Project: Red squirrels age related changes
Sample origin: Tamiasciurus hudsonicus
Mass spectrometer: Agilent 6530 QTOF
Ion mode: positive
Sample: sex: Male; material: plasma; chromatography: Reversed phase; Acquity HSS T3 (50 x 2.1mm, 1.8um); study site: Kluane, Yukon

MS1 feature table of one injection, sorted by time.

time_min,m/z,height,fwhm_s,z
18.07,110.009,4.8e3,378,-
18.07,297.173,4.0e3,6,-
18.07,311.207,3.1e3,9,1
18.08,329.211,8.5e3,7,1
18.09,733.139,5.5e3,4,1
18.09,302.623,5.1e3,6,-
18.10,294.635,1.9e4,5,2
18.10,331.242,3.1e3,3,-
18.11,231.138,4.5e3,9,1
18.11,351.217,4.6e3,16,1
18.13,344.281,4.2e3,5,1
18.13,283.188,3.3e3,6,-
18.14,195.107,4.4e3,2,-
18.14,231.135,3.9e3,8,1
18.15,566.353,6.4e3,6,1
18.15,267.160,4.9e3,3,1
18.16,295.643,1.0e4,5,1
18.16,574.312,9.0e3,7,1
18.16,111.117,3.0e3,5,-
18.16,582.340,4.5e3,10,1
18.16,429.226,3.7e3,6,1
18.17,309.205,2.1e4,5,1
18.17,281.174,5.9e3,5,1
18.17,269.212,5.6e3,4,1
18.17,235.135,4.2e3,4,-
18.17,508.270,3.4e3,5,1
18.18,296.152,3.2e3,4,-
18.20,251.164,3.8e3,8,1
18.22,143.963,7.3e3,6,-
18.23,291.190,3.6e3,6,1
18.24,96.962,3.5e3,441,-
18.24,295.194,3.2e3,6,-
18.25,510.284,5.5e3,6,1
18.26,361.200,1.1e4,5,1
18.26,339.214,3.2e3,14,-
18.27,225.148,5.9e3,5,1
18.33,235.134,2.1e4,5,1
18.33,149.059,5.9e3,6,-
18.34,199.169,6.0e3,5,1
18.35,111.117,6.2e3,5,-
